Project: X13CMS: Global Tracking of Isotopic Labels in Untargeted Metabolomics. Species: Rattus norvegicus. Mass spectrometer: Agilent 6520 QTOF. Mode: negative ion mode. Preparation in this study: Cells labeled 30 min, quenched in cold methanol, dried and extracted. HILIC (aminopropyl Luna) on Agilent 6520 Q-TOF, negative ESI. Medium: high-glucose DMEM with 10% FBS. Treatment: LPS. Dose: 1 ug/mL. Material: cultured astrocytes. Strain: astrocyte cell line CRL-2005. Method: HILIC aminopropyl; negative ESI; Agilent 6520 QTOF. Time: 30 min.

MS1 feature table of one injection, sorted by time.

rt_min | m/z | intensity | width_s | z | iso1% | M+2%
4.27 | 227.080 | 2.9e3 | 17 | - | - | -
4.27 | 565.514 | 2.5e3 | 21 | - | - | -
4.27 | 321.209 | 2.4e3 | 19 | - | - | -
4.28 | 365.260 | 4.5e3 | 25 | - | - | -
4.28 | 286.269 | 3.4e3 | 32 | - | - | -
4.28 | 183.073 | 3.3e3 | 38 | - | - | -
4.33 | 163.005 | 5.5e3 | 48 | - | - | -
4.33 | 265.046 | 5.2e3 | 28 | - | - | -
4.35 | 244.064 | 4.5e3 | 37 | - | - | -
4.35 | 304.232 | 4.2e3 | 23 | - | - | -
4.35 | 251.101 | 2.8e3 | 14 | - | - | -
4.38 | 403.301 | 6.4e3 | 23 | - | - | -
4.39 | 431.072 | 1.1e4 | 14 | 1 | 23 | -
4.39 | 233.055 | 7.1e3 | 20 | - | - | -
4.39 | 311.284 | 2.6e3 | 9 | - | - | -
4.39 | 313.161 | 2.6e3 | 15 | - | - | -
4.41 | 171.132 | 3.0e3 | 32 | - | - | -
4.41 | 227.075 | 2.4e3 | 7 | - | - | -
4.42 | 225.092 | 8.7e3 | 54 | - | - | -
4.42 | 171.101 | 6.2e3 | 35 | - | - | -
4.42 | 166.078 | 4.4e3 | 53 | - | - | -
4.42 | 365.252 | 3.4e3 | 7 | - | - | -
4.44 | 270.249 | 9.0e3 | 29 | - | - | -
4.44 | 107.049 | 7.4e3 | 16 | - | - | -
4.44 | 226.082 | 5.6e3 | 51 | - | - | -
4.46 | 286.102 | 5.7e3 | 206 | - | - | -
4.46 | 378.278 | 3.6e3 | 8 | - | - | -
4.46 | 282.107 | 3.4e3 | 10 | - | - | -
4.46 | 301.217 | 2.7e3 | 9 | - | - | -
4.50 | 271.228 | 5.1e3 | 22 | - | - | -
4.53 | 203.001 | 1.0e4 | 26 | - | - | -
4.53 | 233.060 | 6.7e3 | 23 | - | - | -
4.53 | 883.523 | 5.6e3 | 116 | 1 | 58 | -
4.53 | 887.550 | 3.2e3 | 54 | - | - | -
4.55 | 156.999 | 4.8e3 | 113 | - | - | -
4.55 | 136.982 | 3.4e3 | 9 | - | - | -
4.57 | 137.967 | 3.6e3 | 12 | - | - | -
4.57 | 298.146 | 3.0e3 | 6 | - | - | -
4.61 | 885.538 | 6.3e3 | 156 | - | - | -
4.63 | 539.497 | 6.4e3 | 37 | - | - | -
4.66 | 280.233 | 1.1e4 | 30 | - | - | -
4.71 | 223.079 | 6.1e3 | 64 | - | - | -
4.77 | 467.299 | 7.0e3 | 27 | - | - | -
4.77 | 301.226 | 4.9e3 | 22 | - | - | -
4.77 | 277.213 | 4.4e3 | 28 | - | - | -
4.78 | 481.313 | 9.5e3 | 23 | - | - | -
4.80 | 337.231 | 8.6e3 | 29 | - | - | -
4.80 | 293.176 | 4.4e3 | 46 | - | - | -
4.83 | 144.990 | 1.1e4 | 23 | - | - | -
4.83 | 407.296 | 1.1e4 | 21 | - | - | -
4.83 | 482.316 | 3.8e3 | 25 | - | - | -
4.85 | 300.197 | 6.0e3 | 26 | - | - | -
4.91 | 457.272 | 4.6e3 | 21 | - | - | -
4.92 | 349.216 | 4.1e3 | 17 | - | - | -
4.94 | 353.207 | 6.1e3 | 12 | - | - | -
4.94 | 291.078 | 4.3e3 | 4 | - | - | -
4.94 | 886.541 | 3.4e3 | 58 | - | - | -
4.96 | 476.314 | 4.5e3 | 60 | - | - | -
4.99 | 269.125 | 9.0e3 | 19 | - | - | -
4.99 | 245.023 | 4.5e3 | 9 | - | - | -
4.99 | 145.047 | 3.8e3 | 30 | - | - | -
5.00 | 201.036 | 1.0e4 | 84 | - | - | -
5.00 | 862.541 | 2.5e3 | 12 | - | - | -
5.02 | 480.263 | 6.3e3 | 22 | - | - | -
5.02 | 87.041 | 3.7e3 | 6 | - | - | -
5.02 | 365.135 | 2.7e3 | 8 | - | - | -
5.03 | 165.018 | 2.8e3 | 44 | - | - | -
5.05 | 449.190 | 8.6e3 | 29 | 1 | 27 | -
5.05 | 481.282 | 4.1e3 | 10 | - | - | -
5.05 | 312.167 | 3.1e3 | 13 | - | - | -
5.05 | 136.990 | 2.4e3 | 8 | - | - | -
5.07 | 433.276 | 1.0e4 | 22 | 1 | 26 | -
5.07 | 218.032 | 3.8e3 | 53 | - | - | -
5.07 | 289.102 | 2.6e3 | 6 | - | - | -
5.08 | 249.159 | 4.8e3 | 26 | - | - | -
5.08 | 491.229 | 3.4e3 | 27 | - | - | -
5.08 | 157.120 | 2.8e3 | 31 | - | - | -
5.10 | 382.106 | 2.7e3 | 24 | - | - | -
5.11 | 429.221 | 6.4e3 | 27 | - | - | -
5.11 | 381.166 | 4.3e3 | 9 | - | - | -
5.11 | 421.138 | 3.5e3 | 14 | - | - | -
5.13 | 242.218 | 1.2e4 | 29 | - | - | -
5.14 | 371.056 | 7.0e3 | 16 | - | - | -
5.14 | 245.024 | 4.8e3 | 50 | - | - | -
5.14 | 233.071 | 4.5e3 | 24 | - | - | -
5.14 | 245.085 | 2.6e3 | 10 | - | - | -
5.16 | 263.092 | 5.0e3 | 38 | - | - | -
5.16 | 212.003 | 2.6e3 | 8 | - | - | -
5.17 | 461.306 | 7.9e3 | 52 | - | - | -
5.17 | 421.276 | 5.8e3 | 22 | - | - | -
5.17 | 298.243 | 3.9e3 | 31 | - | - | -
5.17 | 226.095 | 3.4e3 | 7 | - | - | -
5.17 | 576.245 | 3.0e3 | 21 | - | - | -
5.17 | 465.319 | 3.0e3 | 22 | - | - | -
5.17 | 251.198 | 2.9e3 | 19 | - | - | -
5.17 | 505.241 | 2.7e3 | 24 | - | - | -
5.17 | 234.077 | 2.4e3 | 22 | - | - | -
5.21 | 396.181 | 3.0e3 | 30 | - | - | -
5.21 | 97.029 | 2.7e3 | 18 | - | - | -
5.22 | 303.228 | 2.6e3 | 21 | - | - | -
5.24 | 464.325 | 1.2e4 | 49 | - | - | -
5.24 | 533.108 | 3.5e3 | 16 | - | - | -
5.24 | 259.104 | 2.9e3 | 13 | - | - | -
5.24 | 451.282 | 2.7e3 | 18 | - | - | -
5.27 | 264.083 | 3.1e3 | 20 | - | - | -
5.28 | 177.039 | 3.5e3 | 75 | - | - | -
5.30 | 261.056 | 1.3e4 | 75 | - | - | -
5.30 | 504.345 | 3.2e3 | 39 | - | - | -
5.32 | 194.987 | 3.2e3 | 46 | - | - | -
5.32 | 183.027 | 3.0e3 | 22 | - | - | -
5.33 | 462.307 | 2.9e3 | 26 | - | - | -
5.35 | 294.095 | 2.9e3 | 27 | - | - | -
5.35 | 240.201 | 2.5e3 | 14 | - | - | -
5.36 | 216.034 | 9.7e3 | 74 | - | - | -
5.36 | 183.025 | 2.9e3 | 6 | - | - | -
5.36 | 212.081 | 2.6e3 | 6 | - | - | -
5.36 | 480.281 | 2.5e3 | 8 | - | - | -
5.38 | 298.114 | 4.4e3 | 62 | - | - | -
5.39 | 293.047 | 1.1e4 | 37 | - | - | -
5.39 | 75.009 | 3.8e3 | 71 | - | - | -
5.39 | 299.254 | 3.6e3 | 28 | - | - | -
5.39 | 475.286 | 2.4e3 | 10 | - | - | -
5.41 | 258.056 | 9.6e3 | 78 | - | - | -
5.42 | 833.508 | 3.0e3 | 51 | - | - | -
5.42 | 303.093 | 2.6e3 | 11 | - | - | -
5.42 | 491.237 | 2.5e3 | 9 | - | - | -
5.44 | 291.073 | 7.4e3 | 65 | - | - | -
5.44 | 129.054 | 6.9e3 | 22 | - | - | -
5.44 | 861.539 | 4.3e3 | 86 | - | - | -
5.46 | 156.068 | 4.7e3 | 27 | - | - | -
5.46 | 449.281 | 3.0e3 | 15 | - | - | -
5.46 | 382.107 | 2.8e3 | 12 | - | - | -
5.46 | 480.289 | 2.4e3 | 7 | - | - | -
5.49 | 448.134 | 9.1e3 | 29 | - | - | -
5.49 | 262.074 | 4.2e3 | 78 | - | - | -
5.49 | 251.097 | 3.0e3 | 18 | - | - | -
5.50 | 407.267 | 9.3e3 | 26 | 1 | 31 | -
5.50 | 479.311 | 4.9e3 | 45 | - | - | -
5.50 | 668.217 | 3.5e3 | 23 | - | - | -
5.50 | 465.320 | 2.7e3 | 10 | - | - | -
5.53 | 171.026 | 5.2e3 | 72 | - | - | -
5.53 | 133.991 | 3.7e3 | 14 | - | - | -
5.53 | 649.172 | 2.6e3 | 7 | - | - | -
5.55 | 282.019 | 4.8e3 | 21 | - | - | -
5.55 | 277.135 | 4.0e3 | 11 | - | - | -
5.55 | 229.204 | 2.9e3 | 13 | - | - | -
5.55 | 457.268 | 2.7e3 | 14 | - | - | -
5.57 | 887.551 | 3.1e3 | 45 | - | - | -
5.57 | 194.054 | 2.5e3 | 5 | - | - | -
5.58 | 457.204 | 3.5e3 | 21 | - | - | -
5.60 | 212.078 | 2.9e3 | 10 | - | - | -
5.61 | 273.061 | 4.7e3 | 64 | - | - | -
5.61 | 277.138 | 4.4e3 | 16 | - | - | -
5.61 | 238.038 | 4.0e3 | 13 | - | - | -
5.61 | 282.106 | 3.5e3 | 78 | - | - | -
5.63 | 202.067 | 2.9e3 | 20 | - | - | -
5.64 | 418.320 | 2.8e3 | 14 | - | - | -
5.64 | 212.081 | 2.6e3 | 12 | - | - | -
5.67 | 225.183 | 1.1e4 | 30 | - | - | -
5.67 | 72.018 | 6.7e3 | 74 | - | - | -
5.67 | 242.216 | 3.4e3 | 7 | - | - | -
5.69 | 119.975 | 5.8e3 | 14 | - | - | -
5.69 | 301.215 | 3.1e3 | 29 | - | - | -
5.69 | 95.980 | 3.1e3 | 9 | - | - | -
5.69 | 183.026 | 2.8e3 | 17 | - | - | -
5.71 | 509.285 | 9.3e3 | 44 | - | - | -
5.72 | 144.101 | 4.9e3 | 73 | - | - | -
5.72 | 277.025 | 4.1e3 | 26 | - | - | -
5.72 | 330.172 | 3.4e3 | 16 | - | - | -
5.74 | 510.246 | 5.6e3 | 22 | - | - | -
5.75 | 450.171 | 3.2e3 | 10 | - | - | -
5.75 | 483.279 | 3.1e3 | 40 | - | - | -
5.75 | 60.994 | 2.9e3 | 38 | - | - | -
5.77 | 199.042 | 5.0e3 | 17 | - | - | -
5.78 | 269.134 | 1.0e4 | 26 | - | - | -
5.78 | 383.104 | 2.8e3 | 5 | - | - | -
5.80 | 214.186 | 3.7e3 | 25 | - | - | -
5.80 | 297.145 | 3.6e3 | 8 | - | - | -
5.80 | 489.229 | 2.8e3 | 8 | - | - | -
5.82 | 144.037 | 9.4e3 | 77 | - | - | -
5.82 | 172.956 | 3.9e3 | 22 | - | - | -
5.82 | 303.229 | 3.6e3 | 21 | - | - | -
5.82 | 242.214 | 3.4e3 | 10 | - | - | -
5.82 | 630.211 | 2.6e3 | 13 | - | - | -
5.83 | 125.023 | 9.7e3 | 81 | - | - | -
5.83 | 449.268 | 7.5e3 | 34 | - | - | -
5.83 | 239.191 | 4.4e3 | 13 | - | - | -
5.83 | 309.167 | 4.2e3 | 24 | - | - | -
5.83 | 196.010 | 3.9e3 | 11 | - | - | -
5.83 | 226.016 | 3.0e3 | 8 | - | - | -
5.83 | 887.552 | 2.9e3 | 9 | - | - | -
5.83 | 253.083 | 2.8e3 | 19 | - | - | -
5.85 | 102.030 | 5.7e3 | 80 | - | - | -
5.85 | 218.036 | 3.4e3 | 27 | - | - | -
5.85 | 264.079 | 3.4e3 | 44 | - | - | -
5.85 | 157.121 | 2.8e3 | 22 | - | - | -
5.86 | 95.010 | 1.2e4 | 23 | - | - | -
5.86 | 289.103 | 2.8e3 | 21 | - | - | -
5.88 | 333.089 | 5.8e3 | 23 | - | - | -
5.88 | 401.146 | 4.6e3 | 66 | - | - | -
5.88 | 450.166 | 4.0e3 | 8 | - | - | -
5.89 | 115.038 | 6.8e3 | 29 | - | - | -
5.89 | 450.267 | 2.6e3 | 8 | - | - | -
5.91 | 85.029 | 1.2e4 | 101 | - | - | -
5.91 | 142.049 | 6.8e3 | 59 | - | - | -
5.91 | 489.231 | 3.0e3 | 8 | - | - | -
5.92 | 269.217 | 1.0e4 | 33 | - | - | -
5.92 | 629.205 | 8.6e3 | 40 | - | - | -
5.92 | 150.047 | 4.8e3 | 73 | - | - | -
5.92 | 321.080 | 2.9e3 | 26 | - | - | -
5.94 | 213.962 | 7.4e3 | 13 | - | - | -
5.94 | 441.168 | 4.4e3 | 56 | - | - | -
5.96 | 226.098 | 5.1e3 | 70 | - | - | -
5.96 | 263.083 | 4.0e3 | 7 | - | - | -
5.97 | 43.020 | 5.5e3 | 78 | - | - | -
5.97 | 833.509 | 2.4e3 | 17 | - | - | -
5.99 | 225.066 | 7.7e3 | 98 | - | - | -
6.00 | 97.029 | 3.2e3 | 44 | - | - | -
6.00 | 294.091 | 3.0e3 | 8 | - | - | -
6.02 | 286.111 | 4.5e3 | 8 | - | - | -
6.02 | 402.157 | 4.2e3 | 32 | - | - | -
6.02 | 473.232 | 4.1e3 | 23 | - | - | -
6.02 | 228.106 | 2.7e3 | 15 | - | - | -
6.02 | 630.211 | 2.6e3 | 7 | - | - | -
6.03 | 325.176 | 3.6e3 | 13 | - | - | -
6.05 | 203.052 | 8.5e3 | 28 | - | - | -
6.05 | 437.304 | 6.5e3 | 41 | - | - | -
6.05 | 163.051 | 4.5e3 | 77 | - | - | -
6.05 | 190.956 | 4.4e3 | 12 | - | - | -
6.05 | 498.178 | 3.3e3 | 13 | - | - | -
6.05 | 202.070 | 3.2e3 | 35 | - | - | -
6.07 | 299.198 | 9.3e3 | 24 | 1 | 32 | -
6.07 | 219.043 | 7.0e3 | 30 | - | - | -
6.07 | 293.173 | 6.7e3 | 38 | - | - | -
6.07 | 465.332 | 4.9e3 | 38 | - | - | -
6.07 | 383.112 | 4.3e3 | 10 | - | - | -
6.07 | 264.075 | 3.6e3 | 17 | - | - | -
6.07 | 222.093 | 3.3e3 | 75 | - | - | -
6.08 | 479.288 | 6.8e3 | 24 | - | - | -
6.10 | 176.090 | 8.1e3 | 71 | - | - | -
6.10 | 481.280 | 4.0e3 | 37 | - | - | -
6.10 | 286.113 | 3.9e3 | 16 | - | - | -
6.10 | 174.024 | 3.2e3 | 11 | - | - | -
6.10 | 157.120 | 2.5e3 | 10 | - | - | -
6.11 | 239.197 | 3.4e3 | 7 | - | - | -
6.13 | 239.998 | 4.1e3 | 13 | - | - | -
6.13 | 249.034 | 3.5e3 | 12 | - | - | -
6.13 | 325.096 | 2.6e3 | 10 | - | - | -
6.14 | 263.070 | 6.0e3 | 5 | - | - | -
6.14 | 413.194 | 4.1e3 | 30 | - | - | -
6.14 | 318.116 | 3.2e3 | 14 | - | - | -
6.14 | 389.132 | 3.0e3 | 13 | - | - | -
6.14 | 480.281 | 2.4e3 | 4 | - | - | -
6.16 | 363.144 | 4.4e3 | 21 | - | - | -
6.16 | 633.212 | 3.2e3 | 14 | - | - | -
6.17 | 308.982 | 3.6e3 | 9 | - | - | -
6.19 | 83.017 | 6.0e3 | 86 | - | - | -
6.19 | 367.063 | 4.6e3 | 15 | - | - | -
6.19 | 347.992 | 3.4e3 | 8 | - | - | -
6.19 | 294.090 | 3.3e3 | 8 | - | - | -
6.21 | 263.016 | 1.2e4 | 13 | - | - | -
6.21 | 299.253 | 8.5e3 | 31 | - | - | -
6.22 | 265.027 | 7.0e3 | 8 | - | - | -
6.25 | 242.065 | 1.2e4 | 17 | - | - | -
6.25 | 347.107 | 6.5e3 | 22 | - | - | -
6.25 | 312.986 | 6.0e3 | 10 | - | - | -
6.25 | 304.043 | 3.6e3 | 9 | - | - | -
6.25 | 172.960 | 3.4e3 | 8 | - | - | -
6.29 | 145.031 | 9.6e3 | 27 | - | - | -
6.29 | 269.036 | 8.2e3 | 8 | - | - | -
6.29 | 200.172 | 4.9e3 | 22 | - | - | -
6.29 | 243.074 | 3.3e3 | 7 | - | - | -
6.32 | 357.147 | 4.7e3 | 15 | - | - | -
6.35 | 267.077 | 5.8e3 | 22 | - | - | -
6.35 | 485.325 | 5.6e3 | 9 | - | - | -
6.36 | 385.249 | 5.5e3 | 15 | - | - | -
6.36 | 483.299 | 4.6e3 | 8 | - | - | -
6.38 | 212.000 | 6.0e3 | 9 | - | - | -
6.38 | 327.099 | 4.4e3 | 14 | - | - | -
6.39 | 467.324 | 4.5e3 | 16 | - | - | -
6.41 | 387.118 | 7.8e3 | 37 | - | - | -
6.41 | 543.227 | 5.5e3 | 14 | - | - | -
6.42 | 300.098 | 5.8e3 | 19 | - | - | -
6.44 | 331.112 | 9.6e3 | 23 | - | - | -
6.54 | 120.041 | 1.3e4 | 218 | - | - | -
6.58 | 482.289 | 1.1e4 | 23 | - | - | -
6.64 | 351.175 | 9.6e3 | 24 | - | - | -
6.79 | 885.539 | 9.9e3 | 12 | - | - | -
6.79 | 348.127 | 9.5e3 | 18 | - | - | -
6.80 | 353.146 | 7.3e3 | 6 | - | - | -
6.82 | 439.223 | 1.1e4 | 9 | - | - | -
6.88 | 125.047 | 8.5e3 | 50 | - | - | -
6.93 | 338.070 | 8.9e3 | 24 | - | - | -
6.94 | 171.137 | 1.0e4 | 9 | - | - | -
7.05 | 335.105 | 7.6e3 | 8 | - | - | -
7.10 | 361.128 | 7.3e3 | 10 | - | - | -
7.14 | 220.034 | 7.6e3 | 11 | - | - | -
7.27 | 272.065 | 1.0e4 | 16 | - | - | -
7.30 | 283.076 | 7.0e3 | 16 | - | - | -
7.33 | 249.070 | 1.2e4 | 18 | - | - | -
7.35 | 63.993 | 1.2e4 | 19 | - | - | -
7.35 | 62.988 | 8.7e3 | 11 | - | - | -
7.49 | 361.128 | 8.2e3 | 15 | - | - | -
7.57 | 508.191 | 7.7e3 | 6 | - | - | -
7.61 | 261.179 | 1.0e4 | 18 | - | - | -
7.61 | 456.196 | 9.2e3 | 8 | - | - | -
7.72 | 363.171 | 8.6e3 | 6 | - | - | -
7.74 | 177.091 | 1.2e4 | 8 | - | - | -
7.74 | 143.104 | 9.4e3 | 7 | - | - | -
7.77 | 275.106 | 1.2e4 | 152 | - | - | -
7.77 | 125.048 | 8.6e3 | 21 | - | - | -
7.83 | 305.116 | 1.1e4 | 129 | - | - | -
7.83 | 303.108 | 1.1e4 | 121 | - | - | -
7.86 | 73.023 | 8.7e3 | 56 | - | - | -
7.88 | 505.189 | 9.0e3 | 5 | - | - | -
7.91 | 83.024 | 9.4e3 | 8 | - | - | -
7.96 | 277.152 | 1.1e4 | 22 | - | - | -
7.97 | 104.035 | 9.7e3 | 142 | - | - | -
8.02 | 463.235 | 1.2e4 | 22 | - | - | -
8.10 | 94.038 | 1.1e4 | 144 | - | - | -
8.19 | 125.047 | 8.9e3 | 51 | - | - | -
8.24 | 387.118 | 1.1e4 | 83 | - | - | -
8.35 | 300.098 | 7.5e3 | 32 | - | - | -
8.39 | 233.091 | 9.7e3 | 43 | - | - | -
8.39 | 513.151 | 8.7e3 | 35 | - | - | -
8.46 | 520.176 | 9.3e3 | 37 | - | - | -
8.46 | 227.095 | 6.3e3 | 40 | - | - | -
8.46 | 230.136 | 6.1e3 | 30 | - | - | -
8.49 | 283.161 | 1.2e4 | 47 | - | - | -
8.49 | 182.073 | 6.7e3 | 46 | - | - | -
8.57 | 338.150 | 6.7e3 | 32 | - | - | -
8.58 | 465.160 | 5.4e3 | 28 | - | - | -
8.61 | 460.185 | 7.5e3 | 28 | - | - | -
8.66 | 329.092 | 8.5e3 | 29 | - | - | -
8.66 | 226.074 | 7.3e3 | 91 | - | - | -
8.66 | 404.124 | 4.9e3 | 16 | - | - | -
8.66 | 125.050 | 3.9e3 | 19 | - | - | -
8.68 | 515.173 | 1.2e4 | 38 | - | - | -
8.71 | 615.226 | 8.2e3 | 23 | - | - | -
8.71 | 637.208 | 6.7e3 | 22 | - | - | -
8.72 | 212.088 | 8.9e3 | 52 | - | - | -
8.74 | 214.095 | 7.4e3 | 35 | - | - | -
8.74 | 135.048 | 3.9e3 | 4 | - | - | -
8.76 | 146.081 | 1.3e4 | 102 | - | - | -
8.77 | 110.975 | 4.7e3 | 132 | - | - | -
8.79 | 391.120 | 5.2e3 | 22 | - | - | -
8.83 | 331.114 | 7.3e3 | 16 | - | - | -
8.85 | 145.031 | 8.0e3 | 47 | - | - | -
8.85 | 84.009 | 4.2e3 | 38 | - | - | -
8.86 | 135.047 | 3.7e3 | 38 | - | - | -
8.91 | 326.143 | 3.1e3 | 8 | - | - | -
8.94 | 331.179 | 3.6e3 | 14 | - | - | -
8.96 | 415.235 | 5.2e3 | 60 | - | - | -
8.96 | 270.087 | 4.5e3 | 39 | - | - | -
8.96 | 361.134 | 3.1e3 | 27 | - | - | -
8.97 | 330.189 | 6.3e3 | 40 | - | - | -
9.05 | 354.124 | 3.8e3 | 4 | - | - | -
9.05 | 60.043 | 3.5e3 | 27 | - | - | -
9.08 | 125.050 | 3.4e3 | 11 | - | - | -
9.10 | 247.091 | 7.8e3 | 40 | - | - | -
9.13 | 104.057 | 2.6e3 | 11 | - | - | -
9.16 | 176.045 | 2.7e3 | 22 | - | - | -
9.18 | 299.071 | 3.6e3 | 16 | - | - | -
9.19 | 373.057 | 1.2e4 | 41 | - | - | -
9.19 | 262.077 | 3.1e3 | 9 | - | - | -
9.22 | 87.020 | 4.7e3 | 23 | - | - | -
9.24 | 264.054 | 3.3e3 | 11 | - | - | -
9.26 | 373.149 | 5.7e3 | 32 | - | - | -
9.27 | 559.186 | 3.4e3 | 14 | - | - | -
9.27 | 156.996 | 2.4e3 | 6 | - | - | -
9.29 | 347.147 | 4.3e3 | 76 | - | - | -
9.29 | 125.045 | 2.9e3 | 7 | - | - | -
9.30 | 172.957 | 2.8e3 | 13 | - | - | -
9.32 | 229.150 | 7.3e3 | 41 | - | - | -
9.32 | 291.002 | 4.4e3 | 21 | - | - | -
9.32 | 391.133 | 3.0e3 | 9 | - | - | -
9.33 | 558.116 | 6.7e3 | 39 | - | - | -
9.33 | 558.210 | 3.2e3 | 37 | - | - | -
9.35 | 293.003 | 4.5e3 | 21 | - | - | -
9.37 | 68.996 | 2.6e3 | 11 | - | - | -
9.38 | 389.032 | 2.8e3 | 5 | - | - | -
9.38 | 388.110 | 2.7e3 | 20 | - | - | -
9.41 | 262.995 | 4.6e3 | 31 | - | - | -
9.44 | 265.995 | 8.6e3 | 39 | - | - | -
9.44 | 157.121 | 2.6e3 | 18 | - | - | -
9.46 | 263.998 | 7.5e3 | 38 | - | - | -
9.55 | 209.069 | 2.5e3 | 7 | - | - | -
9.58 | 249.081 | 4.3e3 | 39 | - | - | -
9.60 | 348.142 | 3.6e3 | 70 | - | - | -
9.60 | 44.999 | 2.7e3 | 8 | - | - | -
9.62 | 91.052 | 5.5e3 | 54 | - | - | -
9.62 | 289.090 | 4.8e3 | 40 | - | - | -
9.62 | 295.160 | 4.0e3 | 66 | - | - | -
9.62 | 269.083 | 2.9e3 | 14 | - | - | -
9.65 | 103.004 | 6.0e3 | 38 | - | - | -
9.66 | 75.010 | 3.3e3 | 22 | - | - | -
9.69 | 262.074 | 3.6e3 | 30 | - | - | -
9.69 | 115.072 | 3.6e3 | 46 | - | - | -
9.77 | 103.054 | 1.0e4 | 70 | - | - | -
9.77 | 367.111 | 9.1e3 | 54 | - | - | -
